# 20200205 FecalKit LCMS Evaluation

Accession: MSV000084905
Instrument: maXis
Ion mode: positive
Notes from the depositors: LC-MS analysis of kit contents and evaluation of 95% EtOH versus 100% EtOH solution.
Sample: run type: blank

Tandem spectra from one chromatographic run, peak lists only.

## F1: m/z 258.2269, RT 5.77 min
80.917 6
81.995 6
83.056 7
95.031 4
198.900 5
227.109 5
230.231 33
235.942 4
240.219 18
258.231 100

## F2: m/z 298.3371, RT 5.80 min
111.053 11
140.899 19
186.205 24
205.063 9
219.133 12
256.982 11
282.275 14
282.831 11
296.107 10
298.335 100

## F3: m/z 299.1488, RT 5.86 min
83.030 79
124.996 67
137.114 100
173.876 68
175.003 73
186.204 68
214.899 94
244.965 70
247.889 97
274.932 84

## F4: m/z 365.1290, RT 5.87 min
97.036 9
149.039 10
240.818 9
250.868 11
277.133 11
281.155 9
292.010 11
307.182 8
320.374 13
365.131 100

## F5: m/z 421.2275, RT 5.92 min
136.038 5
227.872 5
241.864 5
321.130 17
339.981 5
349.180 5
364.791 5
419.176 17
419.266 8
421.228 100

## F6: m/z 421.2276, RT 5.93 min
146.960 11
226.935 12
246.787 8
255.988 8
300.946 8
321.137 9
340.802 8
397.969 9
419.179 30
421.223 100

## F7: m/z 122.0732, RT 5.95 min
78.955 2
92.870 2
98.922 3
99.919 9
109.916 2
112.939 2
113.938 8
117.935 2
122.072 100

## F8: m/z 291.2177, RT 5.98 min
82.914 10
130.864 15
186.039 10
216.884 9
225.029 10
225.056 10
227.001 10
252.980 12
255.038 10
291.216 100

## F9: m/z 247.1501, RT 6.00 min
106.057 6
116.947 8
124.062 100
125.066 10
160.976 8
178.894 7
187.056 7
203.121 16
229.985 7
247.149 7

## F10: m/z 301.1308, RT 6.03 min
85.033 8
98.947 11
120.991 8
125.074 8
131.009 9
203.011 8
222.981 8
236.234 8
255.166 8
301.130 100

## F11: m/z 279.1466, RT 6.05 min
97.963 6
121.003 7
149.001 100
149.043 6
150.004 12
179.947 7
210.090 8
218.914 6
225.938 6
235.085 8

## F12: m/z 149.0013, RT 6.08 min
84.928 1
92.873 1
93.006 5
121.005 10
121.940 2
127.989 1
132.069 2
140.016 4
140.925 5
149.001 100

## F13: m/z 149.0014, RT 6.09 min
80.961 3
88.929 2
108.876 1
108.964 3
111.021 2
117.930 2
121.004 18
131.008 4
149.002 100

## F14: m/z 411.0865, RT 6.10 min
97.036 3
189.031 3
191.026 4
243.038 4
268.933 3
302.144 4
330.368 4
352.977 4
395.884 3
411.089 100

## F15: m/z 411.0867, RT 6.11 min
123.056 4
135.986 4
142.135 4
154.927 4
182.067 5
358.003 5
358.401 4
370.857 5
373.369 4
411.088 100

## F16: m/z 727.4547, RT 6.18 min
214.894 66
288.887 66
310.004 64
545.691 100
588.368 98
598.714 76
660.732 66
679.937 68
685.999 84
711.629 92

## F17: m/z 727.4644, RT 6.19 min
175.091 8
222.143 8
247.154 9
326.941 11
458.005 8
511.002 9
519.371 9
673.518 9
723.588 9
727.458 100

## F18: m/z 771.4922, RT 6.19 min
125.993 12
179.083 11
389.215 12
469.933 11
472.775 12
488.866 11
618.781 10
622.941 14
685.370 17
771.484 100

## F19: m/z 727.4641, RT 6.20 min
138.881 4
155.054 6
283.108 4
319.011 6
331.154 4
366.807 5
517.127 5
552.500 4
641.345 13
727.460 100

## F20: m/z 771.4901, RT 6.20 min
134.860 10
179.074 12
186.073 9
499.034 9
598.964 9
604.277 8
608.065 10
630.972 8
691.324 9
771.488 100

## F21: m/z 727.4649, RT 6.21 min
185.999 7
235.045 6
243.110 8
244.154 6
252.971 6
610.266 6
638.708 7
641.341 7
708.816 9
727.459 100

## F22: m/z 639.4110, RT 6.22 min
146.070 2
276.933 2
278.932 3
287.167 2
522.653 2
546.993 2
553.307 3
576.017 3
601.358 2
639.409 100

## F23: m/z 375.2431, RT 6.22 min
166.993 5
175.091 5
209.947 7
247.969 5
273.210 5
313.197 9
331.209 6
358.050 5
373.301 7
375.242 100

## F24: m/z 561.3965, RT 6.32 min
123.095 5
206.934 6
209.060 5
264.994 6
404.984 5
469.197 6
494.724 5
497.748 6
541.026 6
561.398 100

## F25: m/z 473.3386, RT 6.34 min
89.033 11
190.937 14
314.851 11
336.942 9
387.315 9
396.923 9
415.202 9
419.175 10
433.949 10
473.339 100

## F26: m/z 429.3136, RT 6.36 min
125.069 9
131.047 9
137.071 10
159.019 9
221.860 14
367.165 9
370.992 8
375.220 8
384.915 8
429.313 100

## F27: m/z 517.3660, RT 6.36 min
122.950 15
130.052 17
163.020 13
225.094 13
349.171 13
431.070 13
453.879 15
468.290 14
471.550 15
517.369 100

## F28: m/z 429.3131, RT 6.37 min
131.094 7
220.924 12
284.106 8
286.017 10
314.940 8
336.030 8
358.192 8
365.104 7
411.048 8
429.316 100

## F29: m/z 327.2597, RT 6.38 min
76.974 22
77.977 15
107.947 13
153.139 14
205.092 12
214.103 14
215.097 13
247.153 13
325.088 16
327.262 100

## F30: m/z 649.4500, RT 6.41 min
80.916 11
201.024 10
261.133 14
293.122 12
430.227 11
553.177 11
609.065 12
613.022 12
647.149 11
649.455 100
